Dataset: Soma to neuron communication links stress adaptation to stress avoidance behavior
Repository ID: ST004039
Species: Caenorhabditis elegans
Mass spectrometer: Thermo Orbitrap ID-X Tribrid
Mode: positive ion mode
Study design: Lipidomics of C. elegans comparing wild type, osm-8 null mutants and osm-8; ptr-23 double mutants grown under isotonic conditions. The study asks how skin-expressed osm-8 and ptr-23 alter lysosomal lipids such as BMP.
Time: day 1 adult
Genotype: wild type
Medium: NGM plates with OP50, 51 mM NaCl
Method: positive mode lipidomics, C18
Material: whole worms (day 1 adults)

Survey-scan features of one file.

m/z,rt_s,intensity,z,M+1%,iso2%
1463.1614,863,4.1e5,1,99,52
1478.1838,863,3.9e5,1,71,48
620.5248,863,3.9e5,1,41,-
451.4873,863,3.8e5,-,-,-
679.5270,863,3.2e5,-,-,-
1477.1798,863,2.6e5,-,-,-
1437.1445,863,2.5e5,1,120,-
698.6290,863,2.4e5,-,-,-
1385.1175,863,2.2e5,1,76,-
797.5872,863,2.1e5,-,-,-
492.2802,863,1.8e5,-,-,-
1453.1805,863,1.7e5,1,144,89
802.5960,863,1.7e5,-,-,-
623.5608,863,1.6e5,-,-,-
1299.1061,864,3.7e5,1,82,-
858.5981,864,1.7e5,-,-,-
255.1227,864,1.6e5,-,-,-
1304.0613,866,2.2e5,-,-,-
641.5150,866,2.0e5,1,59,-
686.5719,867,1.7e6,1,49,16
796.6210,867,1.6e6,1,49,-
663.4957,867,1.2e6,1,44,14
404.2642,867,2.9e5,1,28,-
432.2954,867,1.9e5,-,-,-
352.2329,867,1.9e5,-,-,-
462.3062,867,1.7e5,-,-,-
772.5853,869,1.1e6,1,48,-
823.6013,869,4.3e5,-,-,-
834.5979,869,3.8e5,1,51,-
346.2224,869,3.8e5,1,21,-
688.5277,869,2.9e5,1,36,-
392.2644,869,2.1e5,-,-,-
464.2853,869,1.9e5,-,-,-
748.5244,869,1.9e5,-,-,-
348.2380,869,1.8e5,-,-,-
418.2798,869,1.7e5,-,-,-
699.5676,869,1.6e5,-,-,-
446.3111,869,1.6e5,-,-,-
432.2591,869,1.6e5,-,-,-
740.5586,870,5.0e5,1,51,-
870.6689,870,3.6e5,1,55,-
350.2173,870,3.1e5,-,-,-
1470.0892,870,2.2e5,1,90,79
306.1911,870,2.1e5,-,-,-
744.5897,870,1.8e5,-,-,-
850.6313,872,1.1e6,1,60,14
436.3420,872,9.5e5,1,29,-
756.5536,872,4.9e5,1,44,-
390.2486,872,3.0e5,-,-,-
1458.0896,872,3.0e5,1,94,-
408.2591,872,2.7e5,-,-,-
344.2068,872,2.1e5,-,-,-
388.2693,872,2.1e5,-,-,-
1488.0991,873,1.2e6,1,90,48
728.5585,873,1.1e6,1,53,14
766.5356,873,7.0e5,1,44,-
794.6055,873,5.8e5,1,58,-
1450.0841,873,5.3e5,1,92,50
392.2279,873,3.2e5,-,-,-
380.2278,873,2.9e5,-,-,-
789.6110,873,2.2e5,-,-,-
831.6604,873,1.7e5,-,-,-
446.2748,873,1.7e5,-,-,-
388.2331,873,1.6e5,-,-,-
438.2697,873,1.6e5,-,-,-
1476.0999,875,1.2e6,1,92,46
764.5564,875,3.6e5,1,46,-
608.5250,875,2.1e5,1,40,-
1438.0851,877,3.3e5,1,88,42
676.5276,877,2.8e5,1,53,-
790.6395,877,2.5e5,1,55,-
829.6400,877,2.1e5,-,-,-
408.2228,877,1.7e5,-,-,-
1464.1006,878,1.7e6,1,103,48
826.6318,878,9.2e5,1,52,-
788.5802,878,8.3e5,1,43,11
634.5407,878,8.3e5,1,45,11
754.5354,878,7.8e5,1,41,-
805.6063,878,7.6e5,1,54,19
413.2661,878,5.2e5,1,23,-
339.2893,878,3.9e5,1,21,-
833.6370,878,3.9e5,1,43,-
538.3132,878,2.8e5,1,34,-
784.5845,878,2.7e5,1,57,-
810.5618,878,1.9e5,-,-,-
434.2383,878,1.8e5,-,-,-
819.6583,878,1.6e5,-,-,-
520.3020,878,1.6e5,-,-,-
772.6213,880,1.9e6,1,49,-
746.6055,880,4.9e5,1,43,-
808.6233,880,4.5e5,1,49,-
777.6106,880,4.3e5,1,36,-
820.6544,880,3.2e5,-,-,-
646.5404,881,8.9e5,1,41,-
824.6170,881,6.7e5,1,47,-
1484.1049,881,4.3e5,1,79,-
696.6490,881,3.0e5,1,53,-
558.5091,881,1.7e5,-,-,-
1335.0423,883,2.0e5,-,-,-
800.5668,884,1.1e6,1,62,-
800.5775,884,1.1e6,1,43,-
530.4777,884,9.4e5,1,34,-
596.5247,884,4.8e5,1,32,-
800.6927,884,4.2e5,-,-,-
800.5520,884,3.9e5,1,63,-
1496.1029,884,3.5e5,1,78,-
800.5242,884,2.6e5,-,-,-
733.5843,884,2.4e5,1,42,-
774.5402,884,2.2e5,-,-,-
1489.1033,884,1.8e5,-,-,-
782.5691,886,7.9e5,1,47,-
887.7211,886,4.3e5,1,59,25
917.7310,886,2.6e5,1,59,-
1211.4111,886,2.2e5,2,161,-
811.6058,887,5.8e5,2,94,-
901.7351,887,2.8e5,1,72,-
838.5715,887,2.1e5,1,56,-
552.5348,887,2.0e5,-,-,-
800.5382,887,1.8e5,-,-,-
832.6537,889,4.4e5,1,48,-
684.5559,889,3.9e5,1,48,-
797.5874,889,2.6e5,-,-,-
742.5744,890,7.7e5,1,46,-
838.6308,890,4.7e5,1,57,-
658.5407,890,2.9e5,-,-,-
798.6009,890,2.7e5,1,42,-
497.4562,892,1.5e6,1,34,-
511.5083,892,1.1e6,1,30,9
686.6291,892,1.1e6,1,48,-
542.5142,892,7.1e5,-,-,-
514.4828,892,6.8e5,-,-,-
663.5532,892,5.6e5,-,-,-
690.5427,892,5.6e5,1,41,-
519.4381,892,3.1e5,-,-,-
641.5714,892,2.7e5,-,-,-
584.5611,892,1.7e5,-,-,-
684.6132,892,1.6e5,-,-,-
770.6051,893,1.1e6,1,48,-
1477.1419,893,3.3e5,1,110,-
747.6369,893,2.9e5,1,55,-
767.5213,893,2.3e5,-,-,-
738.5405,893,2.2e5,-,-,-
624.5924,893,1.8e5,-,-,-
1455.1593,895,1.3e6,1,98,51
706.5378,895,7.7e5,1,37,-
512.5025,895,2.3e5,1,45,-
1372.1052,895,1.7e5,-,-,-
1332.0759,896,1.3e6,1,76,36
728.6394,896,9.3e5,1,42,-
714.6242,896,6.0e5,1,52,31
676.5273,896,5.5e5,-,-,-
693.5062,896,5.3e5,1,31,-
405.4452,896,4.5e5,1,33,-
465.4662,896,3.2e5,-,-,-
686.5923,896,2.0e5,1,52,-
1443.1595,896,1.8e5,1,87,-
712.6081,896,1.8e5,-,-,-
1448.1048,896,1.7e5,-,-,-
787.6652,898,1.1e6,1,46,19
790.5958,898,9.0e5,1,60,12
796.6206,898,7.1e5,1,53,-
1464.0996,898,4.9e5,1,80,37
1387.0966,898,4.7e5,1,94,-
489.5391,898,4.5e5,-,-,-
807.6217,898,4.0e5,1,48,-
754.5356,898,3.6e5,1,54,-
422.3990,898,3.4e5,-,-,-
835.6531,898,3.4e5,1,45,-
1490.1133,898,2.9e5,1,88,-
1449.1099,898,2.5e5,-,-,-
460.2904,898,1.7e5,-,-,-
789.6473,899,1.2e6,1,58,-
778.5951,899,8.3e5,1,41,-
525.5603,899,6.6e5,1,39,-
537.5352,899,4.9e5,1,41,-
804.6918,899,4.2e5,1,50,-
832.7234,899,3.6e5,-,-,-
1460.1054,899,3.5e5,1,75,42
809.6475,899,3.2e5,-,-,-
657.6026,899,3.1e5,-,-,-
582.5932,899,2.3e5,-,-,-
608.5246,899,1.6e5,-,-,-
634.5404,901,1.1e6,1,43,-
850.6315,901,5.7e5,1,52,-
750.5400,901,2.5e5,-,-,-
446.2747,901,1.7e5,-,-,-
462.2695,901,1.6e5,-,-,-
740.5587,902,1.1e6,1,47,-
464.2852,902,2.5e5,-,-,-
1486.1218,902,1.7e5,1,69,-
777.6475,904,2.7e5,1,50,-
674.5714,904,2.7e5,1,44,-
792.5510,904,2.3e5,1,37,-
614.5717,904,2.0e5,-,-,-
1492.1876,904,2.0e5,-,-,-
844.6532,905,8.0e5,1,55,-
781.6188,905,7.8e5,1,47,-
884.6847,905,6.7e5,1,57,15
808.5827,905,6.4e5,1,43,-
872.6835,905,5.2e5,1,47,-
